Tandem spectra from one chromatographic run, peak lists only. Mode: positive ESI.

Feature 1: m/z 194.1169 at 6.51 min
194.119   100.0
135.043   15.4
133.083   11.5
130.998   9.2
174.992   8.7
123.967   7.5
154.999   5.9
176.088   5.3

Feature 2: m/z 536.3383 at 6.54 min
536.339   100.0
518.331   41.6
379.301   24.5
269.187   18.5
500.321   12.9
255.212   12.8
519.336   11.7
295.211   7.0
380.310   7.0
267.170   6.5
253.163   6.2
297.220   6.0
399.334   5.5
520.334   5.1
397.308   4.7
212.153   4.6
155.045   4.4
400.331   4.3
501.305   4.3
237.161   4.2
415.324   4.2
417.338   4.2

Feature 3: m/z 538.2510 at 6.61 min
538.247   100.0
518.327   88.5
184.072   63.1
502.237   28.4
277.175   25.6
519.330   23.8
520.249   22.8
104.105   22.6
351.220   18.5
498.494   18.1
536.333   17.9
492.238   15.5
518.045   10.1
166.066   9.7
521.241   9.1
507.512   8.3
520.340   7.9
352.217   7.7
503.234   7.7
405.214   7.3
523.288   6.9
213.160   6.7

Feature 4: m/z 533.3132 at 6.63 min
399.324   100.0
381.318   93.1
479.287   86.2
497.297   83.0
184.074   39.1
400.335   29.3
417.337   26.1
461.268   25.4
133.098   22.1
255.205   20.7
187.148   18.1
147.112   17.0
515.296   17.0
518.326   17.0
213.162   16.7
401.334   16.7
227.179   16.3
239.174   16.3
214.157   15.6
418.335   15.2
480.275   14.5
520.237   13.8

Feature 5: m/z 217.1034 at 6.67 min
217.104   100.0
133.930   21.4
82.946   11.7
191.027   10.9
159.071   8.6
176.963   8.6
200.057   8.6
98.973   8.3
150.968   8.3
156.927   7.9
177.008   7.9
192.973   7.9
175.026   7.5
158.011   6.4
199.135   4.9

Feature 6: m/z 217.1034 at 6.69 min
217.103   100.0
164.092   12.3
174.137   10.7
139.998   9.7
181.022   9.7
192.973   9.7
152.056   8.8
168.086   8.8
173.983   8.1
132.958   7.8
131.005   7.5
194.086   7.5
162.092   7.1
154.933   6.8
195.001   6.8
107.087   6.5
157.082   6.5
211.986   5.5

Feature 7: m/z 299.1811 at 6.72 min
299.183   100.0
268.133   8.4
225.050   8.2
280.079   7.9
156.035   6.8
135.115   6.3
263.157   6.3
121.090   6.1
165.981   6.1
266.821   6.1
119.087   5.8
220.022   5.6
221.195   5.6
291.142   5.6
283.290   5.4
111.119   5.1
117.056   4.9
297.251   4.9
217.992   4.7
199.102   4.4
215.925   4.4
189.053   4.2

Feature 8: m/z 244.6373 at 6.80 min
242.134   100.0
233.129   74.1
224.124   57.1
215.119   26.7
206.109   9.3
207.119   8.6
235.101   6.1
214.097   5.2
95.084   4.8
143.077   4.6
161.074   4.3
183.091   4.3
145.078   4.2
224.098   4.2
79.053   4.1
148.073   3.9
225.128   3.9
163.094   3.8
230.125   3.8
243.120   3.8
93.069   3.7
150.989   3.7

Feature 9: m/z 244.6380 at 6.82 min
233.127   100.0
242.134   90.2
224.119   46.5
197.111   15.7
203.102   15.7
225.123   11.8
165.083   10.1
202.012   10.1
121.007   9.5
205.088   9.2
229.819   9.2
225.026   8.6
81.070   8.3
144.092   8.3
206.111   8.3
183.080   8.0
191.103   8.0
211.064   8.0
207.138   7.7
233.087   7.7
234.042   7.7
96.087   7.4

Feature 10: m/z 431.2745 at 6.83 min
431.277   100.0
429.289   7.9
317.096   6.9
201.158   6.6
203.131   6.4
347.138   6.4
133.062   6.0
174.877   5.6
170.092   5.3
304.214   5.3
342.045   5.3
115.032   4.9
184.070   4.9
230.031   4.9
244.997   4.9
352.193   4.9
371.715   4.7
131.086   4.5
157.079   4.5
210.963   4.5
217.156   4.5
355.950   4.5

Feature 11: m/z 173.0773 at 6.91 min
173.078   100.0
131.927   29.0
150.016   13.8
149.939   12.4
149.000   6.3
121.004   5.5

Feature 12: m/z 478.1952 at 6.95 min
478.194   100.0
450.202   25.8
460.190   19.2
476.333   14.1
297.121   13.8
383.149   12.6
303.135   11.4
451.216   11.1
379.335   10.2
475.345   10.2
203.111   9.9
272.088   9.9
337.201   9.9
425.067   9.9
148.066   9.3
184.072   9.3
347.130   9.3
475.284   9.3
152.980   9.0
302.958   9.0
367.162   9.0
416.202   9.0

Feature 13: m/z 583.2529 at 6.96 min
583.256   100.0
297.121   39.1
566.321   16.3
184.073   14.4
567.325   9.6
299.143   7.6
567.260   7.0
564.340   6.5
418.197   6.4
491.271   6.1
225.113   5.5
298.128   5.5
405.684   5.5
581.344   5.5
253.135   5.3
98.988   5.0
354.056   4.9
123.120   4.8
198.121   4.8
563.361   4.6
157.089   4.5
570.485   4.5

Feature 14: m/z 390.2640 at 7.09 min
388.304   100.0
85.027   26.7
390.266   11.0
145.048   4.6
311.218   2.8
79.052   1.9
209.186   1.5
144.102   1.4
330.242   1.3
191.180   1.2
204.122   1.1
388.186   1.1
111.117   1.0

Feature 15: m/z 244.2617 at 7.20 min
244.265   100.0
153.020   12.0
221.996   11.7
177.982   10.1
183.080   9.5
203.996   9.5
175.051   9.1
175.980   9.1
115.978   8.5
125.128   8.5
179.073   8.5
233.084   8.2
226.137   7.6
130.087   7.3
212.140   7.3
226.247   7.3
216.966   6.3
226.980   5.7
202.995   4.7

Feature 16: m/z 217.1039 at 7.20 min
217.104   100.0
98.980   11.5
193.023   10.2
127.007   9.6
200.025   9.6
169.015   9.3
191.971   8.7
213.068   8.4
189.096   7.8
117.073   6.8
132.955   6.2
173.930   5.6
179.003   4.7

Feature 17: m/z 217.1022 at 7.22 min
217.104   100.0
149.007   12.3
174.010   12.3
98.973   11.2
166.100   11.2
202.084   10.4
124.992   10.1
158.015   9.0
118.996   7.8
115.006   7.1
132.956   7.1
134.958   6.7

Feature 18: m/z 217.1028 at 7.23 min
174.992   100.0
195.047   80.9
81.066   74.5
139.084   74.5
200.066   74.5
176.025   72.4
197.980   72.4
200.024   72.4
133.923   66.0
140.995   63.8
187.107   59.6
192.992   59.6
131.000   53.2
129.126   48.9
176.982   48.9
172.025   44.7
150.965   42.6
152.904   42.6
159.977   42.6
201.142   42.6
195.015   40.5
128.983   38.3

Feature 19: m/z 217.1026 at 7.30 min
217.102   100.0
215.089   16.7
210.978   12.0
184.013   11.6
186.021   11.6
191.963   11.6
156.061   11.3
157.009   11.3
192.980   10.9
111.028   10.2
148.003   9.5
143.028   8.7
110.950   8.4
131.000   8.0
174.957   8.0
141.088   7.6
149.010   7.6
134.961   5.5
152.987   4.4
193.207   4.0

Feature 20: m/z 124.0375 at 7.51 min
124.038   100.0
80.051   6.0
84.957   2.8
99.944   1.6

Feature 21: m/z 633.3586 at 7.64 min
633.358   100.0
85.027   12.2
503.994   9.3
184.073   8.1
211.142   7.8
548.768   6.2
241.193   5.5
291.263   5.4
410.117   5.4
91.056   5.2
299.996   5.2
373.192   5.2
418.244   5.2
439.267   5.2
501.160   5.0
89.056   4.9
130.086   4.9
201.080   4.9
298.122   4.9
404.159   4.9
425.098   4.9
457.201   4.9

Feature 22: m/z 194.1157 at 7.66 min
194.114   100.0
169.986   19.4
151.049   13.9
135.038   9.0
155.970   8.3
166.982   8.3
137.091   7.6
153.950   6.2
175.029   6.2
177.952   5.9

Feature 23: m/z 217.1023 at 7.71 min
217.105   100.0
146.996   24.7
151.955   19.6
128.994   16.6
169.894   13.6
138.979   12.8
173.993   12.8
176.073   12.8
206.072   12.8
172.064   11.1
188.946   11.1
131.002   10.6
133.968   10.6
194.961   10.6
157.067   9.4
98.975   8.9
159.006   8.9
185.016   8.5
166.991   8.1
191.974   7.2
199.915   7.2
170.110   6.8

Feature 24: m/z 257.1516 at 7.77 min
246.147   100.0
225.134   84.9
136.932   65.9
234.137   57.1
239.146   53.2
178.093   47.6
216.129   44.4
233.143   37.3
236.157   33.3
217.198   31.7
235.115   27.8
173.966   26.2
184.929   25.4
201.911   24.6
207.119   23.8
136.052   22.2
154.128   22.2
213.115   22.2
196.018   21.4
209.035   21.4
257.154   21.4
156.889   20.6

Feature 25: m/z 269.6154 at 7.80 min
136.930   100.0
236.087   37.8
192.951   30.2
118.920   28.9
154.940   26.7
261.101   20.9
228.978   20.0
172.949   19.1
118.954   18.2
203.073   15.1
98.973   14.2
227.080   14.2
138.047   12.0
210.966   11.6
253.146   11.1
136.991   10.7
213.040   10.7
208.049   10.2
254.986   10.2
172.024   9.8
178.080   9.8
245.092   9.8

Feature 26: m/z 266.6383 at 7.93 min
184.072   100.0
136.926   32.9
88.039   25.7
194.131   25.7
135.000   22.4
202.899   22.4
112.990   21.1
135.927   20.4
162.950   19.7
211.974   19.7
178.055   19.1
149.033   17.8
178.015   17.8
183.137   17.8
240.106   17.8
134.105   16.4
182.889   15.8
255.110   15.8
86.094   15.1
137.021   15.1
167.042   15.1
210.966   13.8

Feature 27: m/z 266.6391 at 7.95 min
136.933   100.0
184.071   92.5
112.991   77.6
243.917   55.2
162.941   50.7
225.910   49.2
184.884   46.3
91.050   44.8
210.097   44.8
194.983   40.3
224.153   38.8
240.103   38.8
224.871   37.3
185.013   35.8
163.975   34.3
211.059   31.3
164.144   29.9
226.006   29.9
160.015   26.9
236.980   26.9
241.947   25.4
249.037   25.4

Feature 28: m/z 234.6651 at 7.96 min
127.030   100.0
230.094   90.1
186.106   75.2
193.124   58.7
97.099   27.3
231.097   27.3
184.058   26.4
152.940   25.6
199.064   25.6
232.090   24.8
99.985   21.5
94.050   19.8
174.081   17.4
105.055   16.5
95.083   14.9
170.960   11.6
171.019   9.9
193.026   9.9

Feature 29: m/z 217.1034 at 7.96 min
217.104   100.0
133.011   12.7
153.037   10.1
174.975   8.9
194.005   8.9
174.948   8.2
192.997   8.2
196.090   8.2
135.922   7.9
158.009   7.6
156.893   7.3
175.985   7.3
161.935   6.6
177.004   5.4
176.954   5.1
207.045   4.7
182.979   4.1

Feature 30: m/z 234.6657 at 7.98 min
127.031   100.0
230.098   92.0
186.105   84.1
116.052   52.2
129.028   36.3
177.055   36.3
172.085   29.2
227.124   29.2
230.003   29.2
209.153   28.3
81.064   24.8
95.083   24.8
132.045   23.9
143.028   22.1
229.039   22.1
95.047   21.2
107.056   21.2
192.920   20.3
193.117   20.3
225.063   20.3
153.030   19.5
126.027   16.8

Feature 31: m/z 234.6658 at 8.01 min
186.104   100.0
127.032   96.1
230.093   36.1
209.076   32.3
128.029   28.4
173.038   24.5
233.089   21.9
151.988   20.6
211.983   19.4
142.952   16.8
163.079   16.8
212.110   16.8
231.097   16.1
99.985   15.5
191.088   15.5
109.095   14.8
193.994   14.8
152.941   12.9
219.174   12.9
191.922   12.3

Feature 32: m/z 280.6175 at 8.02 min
136.929   100.0
192.955   57.7
88.037   54.7
154.941   50.7
184.071   43.4
240.095   38.0
172.950   30.7
228.976   28.5
118.916   28.1
97.100   21.2
279.096   18.2
83.083   15.7
221.018   15.7
243.093   15.0
135.084   13.5
241.970   13.1
243.210   12.0
194.968   11.7
157.969   10.9
167.071   10.9
230.989   10.9
259.126   10.9

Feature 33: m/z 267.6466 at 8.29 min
184.073   100.0
240.099   89.4
104.108   21.7
241.109   21.7
180.955   15.0
139.030   14.3
240.036   13.5
124.997   13.0
150.040   11.1
181.023   10.8
118.921   10.6
158.032   9.6
109.103   8.6
120.043   8.6
174.900   7.9
238.921   7.9
257.159   7.9
145.065   7.6
210.925   7.4
166.061   6.9
251.138   6.9

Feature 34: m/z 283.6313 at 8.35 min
136.929   100.0
118.919   28.1
154.940   27.8
192.955   26.7
172.951   18.7
228.979   17.9
282.051   10.7
113.064   9.6
110.974   9.4
210.965   9.4
228.863   9.4
177.059   9.1
252.098   8.8
240.908   8.6
81.067   8.0
271.000   8.0
139.924   7.8
179.036   7.8
161.960   7.5
212.065   7.5
140.072   7.2
196.002   7.2

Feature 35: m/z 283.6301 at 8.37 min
136.931   100.0
154.946   90.6
192.943   45.3
228.981   34.2
118.919   32.5
154.023   27.3
190.958   25.6
162.943   24.8
216.980   23.9
231.897   21.4
179.975   20.5
132.994   19.7
183.043   19.7
194.958   19.7
225.085   19.7
240.867   18.8
171.924   17.1
185.043   17.1
109.998   16.2
174.950   16.2
207.031   16.2
210.963   16.2

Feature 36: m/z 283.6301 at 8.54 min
136.930   100.0
210.967   87.8
172.949   62.5
275.116   31.2
154.942   25.4
195.986   19.0
183.034   18.5
180.969   17.5
168.023   16.9
240.099   15.9
261.152   15.9
276.119   15.9
140.924   15.3
180.901   15.3
213.118   15.3
121.104   14.8
255.889   14.8
260.942   14.8
241.879   14.3
216.030   13.8
118.916   13.2
190.965   13.2

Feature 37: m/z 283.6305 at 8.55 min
136.929   100.0
154.941   51.3
118.919   44.9
192.959   24.8
197.048   24.4
263.129   20.9
193.959   17.5
271.148   16.7
100.942   15.8
246.989   14.5
157.961   14.1
172.946   13.7
240.100   12.8
242.286   12.8
171.141   12.0
202.898   12.0
213.973   11.1
144.992   10.7
152.060   10.3
173.082   10.3
88.039   9.8
213.891   9.8

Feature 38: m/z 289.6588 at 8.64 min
240.097   100.0
184.070   31.2
252.958   26.6
124.997   25.2
256.002   20.8
196.930   20.0
265.252   17.0
237.993   14.3
247.243   13.4
288.140   12.4
79.052   12.1
279.134   11.7
86.094   11.0
180.960   10.6
281.132   10.6
258.998   10.2
199.940   10.1
206.929   9.8
284.018   8.3
95.080   8.2
214.946   8.2
238.993   8.0

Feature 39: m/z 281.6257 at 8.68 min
136.930   100.0
88.038   59.8
184.072   41.3
192.956   32.8
154.940   30.2
228.976   24.9
104.105   18.9
89.042   18.7
106.047   15.0
118.919   14.1
162.949   12.9
224.108   11.1
179.973   10.9
180.967   10.9
211.969   10.6
233.075   10.6
240.027   10.4
112.989   10.2
200.869   9.7
172.949   9.5
261.153   9.5
87.042   9.2

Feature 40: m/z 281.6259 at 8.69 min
136.931   100.0
210.967   47.6
88.035   33.6
180.953   29.1
192.955   19.2
172.954   18.8
85.102   16.1
104.105   16.1
154.938   16.1
269.162   16.1
184.071   14.7
253.145   14.7
130.999   12.3
228.988   12.0
237.127   12.0
160.892   11.3
190.967   11.0
224.102   10.6
249.109   10.6
196.952   10.3
223.970   10.3
265.211   9.9

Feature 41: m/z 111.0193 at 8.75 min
87.004   100.0
97.009   75.7
99.013   67.6
100.013   59.5
79.003   45.0
83.993   43.2
111.019   34.2
108.019   28.8
96.009   26.1
109.017   26.1
98.015   24.3
108.960   21.6
89.000   17.1
79.988   16.2
102.952   16.2

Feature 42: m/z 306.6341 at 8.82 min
136.929   100.0
88.037   90.7
192.957   76.4
154.941   70.0
210.965   39.7
118.916   37.1
121.103   22.8
174.945   19.4
264.165   18.1
222.810   17.7
177.162   17.3
184.894   13.5
219.020   13.5
247.150   13.5
264.980   13.5
89.042   12.7
117.073   12.7
290.016   12.7
132.004   12.2
175.126   12.2
107.076   11.8
263.035   11.8

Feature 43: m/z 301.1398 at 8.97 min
301.143   100.0
258.933   21.6
261.042   14.5
272.054   14.5
208.846   13.7
284.914   13.7
154.935   11.5
295.003   11.0
106.047   10.6
131.035   10.6
163.983   10.6
257.012   10.6
154.971   10.1
241.032   10.1
299.276   10.1
203.024   9.7
217.037   9.7
228.974   9.3
271.168   9.3
285.244   9.3
134.083   8.8
175.031   8.8

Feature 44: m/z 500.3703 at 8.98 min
500.372   100.0
184.072   7.3
313.275   6.0
497.328   5.8
439.182   5.5
314.280   5.3
341.293   4.4
85.026   4.2
378.175   4.1
410.084   4.0
426.343   3.9
89.054   3.8
162.105   3.8
436.683   3.7
192.876   3.5
480.366   3.5
445.264   3.4
446.979   3.3
460.270   3.3
122.058   3.2
169.097   3.2
465.549   3.2

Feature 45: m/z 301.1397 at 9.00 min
301.142   100.0
136.930   16.2
228.977   11.1
297.067   9.7
248.867   7.2
187.967   6.4
265.848   6.4
290.152   6.2
84.073   5.8
248.993   5.7
261.141   5.3
223.166   5.1
252.273   5.1
282.286   5.1
81.031   4.9
162.898   4.7
177.107   4.7
289.055   4.7
113.058   4.5
122.104   4.5
220.986   4.5
217.035   4.3

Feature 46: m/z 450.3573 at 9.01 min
450.359   100.0
448.344   15.2
85.026   11.5
123.111   7.6
448.247   6.6
312.306   6.0
155.110   5.8
280.302   5.5
389.267   5.4
411.103   4.8
430.730   4.8
447.304   4.8
93.074   4.7
184.075   4.7
149.025   4.5
269.867   4.3
392.959   4.3
329.879   4.1
378.882   4.1
418.780   4.1
202.971   4.0
353.975   4.0

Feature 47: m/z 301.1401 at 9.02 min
301.139   100.0
258.926   21.9
278.972   15.8
139.997   12.5
108.922   11.8
170.915   11.8
192.075   11.8
280.053   11.8
270.123   11.5
271.982   10.8
184.075   10.4
83.017   10.0
237.893   10.0
296.768   10.0
136.930   9.3
297.062   9.3
198.974   8.6
211.948   7.9
241.971   7.5
248.918   7.5
154.944   7.2
216.925   7.2

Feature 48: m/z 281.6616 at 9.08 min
240.097   100.0
184.073   59.0
181.023   18.0
118.084   17.3
198.969   15.4
156.890   14.7
149.036   13.9
151.049   13.9
124.999   12.8
117.069   12.4
236.932   12.0
254.153   12.0
149.936   11.3
168.122   11.3
104.099   10.2
125.127   10.2
135.918   9.8
179.975   9.4
210.091   9.4
273.141   9.4
196.959   9.0
206.088   8.6

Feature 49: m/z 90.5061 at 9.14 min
87.003   100.0
77.998   34.6
88.002   25.6
79.995   11.8
82.994   11.8

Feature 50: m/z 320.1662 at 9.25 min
291.170   100.0
290.905   61.3
112.990   50.0
184.072   46.2
181.209   45.3
290.750   44.3
197.036   42.5
166.085   36.8
167.041   35.8
240.099   34.0
89.059   33.0
232.102   33.0
281.886   33.0
282.174   33.0
141.038   32.1
267.268   32.1
316.035   32.1
215.935   30.2
207.134   29.2
312.325   29.2
158.041   28.3
238.960   28.3

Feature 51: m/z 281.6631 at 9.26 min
156.887   100.0
184.075   61.9
166.060   37.4
136.930   31.0
174.908   29.7
225.189   27.1
118.918   25.8
154.943   20.6
129.065   19.4
139.112   18.7
162.101   18.1
190.870   18.1
194.971   18.1
104.103   17.4
180.962   17.4
95.082   16.8
200.871   16.8
254.966   16.8
130.996   16.1
155.184   16.1
225.108   14.8
240.101   14.8

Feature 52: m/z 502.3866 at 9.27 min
502.388   100.0
500.372   10.8
485.342   7.6
85.027   6.7
499.339   5.0
450.814   4.1
401.280   4.0
435.140   4.0
133.101   3.9
383.039   3.9
144.101   3.8
184.060   3.5
231.103   3.4
134.088   3.3
181.929   3.3
167.107   3.2
396.416   3.1
435.194   3.1
482.347   3.1
350.297   3.0
169.908   2.9
183.063   2.9

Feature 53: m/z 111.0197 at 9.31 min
87.003   100.0
99.012   85.8
88.004   59.1
97.008   52.1
96.007   40.2
100.013   38.2
111.021   27.7
98.003   19.6
78.998   13.5
90.008   11.2
91.007   11.2
82.996   10.8
89.000   10.8
99.077   10.8
83.997   9.8
88.025   4.7

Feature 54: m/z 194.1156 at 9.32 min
194.119   100.0
135.043   20.3
177.016   10.3
116.950   6.5
165.970   6.3
125.963   6.1
152.084   5.7
164.986   5.5
179.993   5.3
92.967   5.1
108.911   4.6
89.057   4.4
133.091   4.4
77.037   3.2
135.094   3.0
136.075   2.9
149.007   2.5

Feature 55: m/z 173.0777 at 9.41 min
173.079   100.0
149.973   14.6
150.963   11.0
90.903   10.6
133.926   10.2
167.971   9.4
132.014   8.3
132.885   8.3
149.943   7.9

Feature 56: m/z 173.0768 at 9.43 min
173.079   100.0
131.931   11.2
128.962   10.5
126.090   9.5
128.986   9.2
137.959   8.8
139.977   7.1
116.001   6.5
130.977   6.5
130.059   4.8
154.973   4.4

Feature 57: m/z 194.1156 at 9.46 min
194.119   100.0
135.046   20.3
148.085   8.7
108.979   8.5
178.956   7.9
135.925   6.8
165.970   6.5
107.952   5.9
170.960   5.9
113.940   5.6
178.987   5.1
152.940   3.4

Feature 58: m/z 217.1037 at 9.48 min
217.104   100.0
133.932   11.1
128.984   8.3
171.030   8.3
131.002   6.9
112.906   6.0
181.119   5.8
81.069   4.9
191.111   4.9
98.966   4.3
116.969   4.3
176.947   4.3
213.001   3.9
76.929   3.6
210.876   3.6
196.025   3.4
196.093   3.4
193.975   3.2
189.992   2.8
170.222   2.4

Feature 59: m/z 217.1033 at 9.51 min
217.104   100.0
177.087   11.3
112.991   9.7
132.957   9.1
196.108   8.8
133.927   8.5
98.973   7.8
174.950   7.8
205.119   7.8
176.950   7.5
136.920   5.6
212.006   4.4

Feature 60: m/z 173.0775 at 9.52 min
173.079   100.0
131.930   17.0
159.982   11.7
114.945   10.1
153.959   9.1
141.073   8.5
130.992   7.6
130.059   7.3
139.033   7.3
140.894   7.3
130.930   5.7
146.993   5.7

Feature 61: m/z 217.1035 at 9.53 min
217.102   100.0
196.976   11.4
174.991   10.2
164.095   9.3
194.987   7.8
135.916   7.5
174.905   7.5
203.135   7.2
191.959   6.9
131.026   6.6
135.004   6.3
200.193   6.0
133.929   5.7
176.975   4.2

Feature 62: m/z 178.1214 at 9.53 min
178.124   100.0
119.045   10.5
176.002   9.8
121.053   8.8
164.965   8.8
176.219   8.8
135.926   8.1
153.936   8.1
149.007   7.8
149.100   7.5
114.983   5.4
128.939   5.4

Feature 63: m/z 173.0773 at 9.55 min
173.079   100.0
137.965   21.5
131.926   16.9
153.960   13.4
134.990   11.1
130.005   10.0
149.961   9.6

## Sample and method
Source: Mus musculus
Acquired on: maXis
Study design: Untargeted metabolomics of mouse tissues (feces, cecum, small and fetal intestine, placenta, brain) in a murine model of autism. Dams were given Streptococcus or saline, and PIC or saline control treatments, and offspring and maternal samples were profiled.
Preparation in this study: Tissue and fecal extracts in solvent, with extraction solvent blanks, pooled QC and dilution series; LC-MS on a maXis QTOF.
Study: CalTech murine model autism study
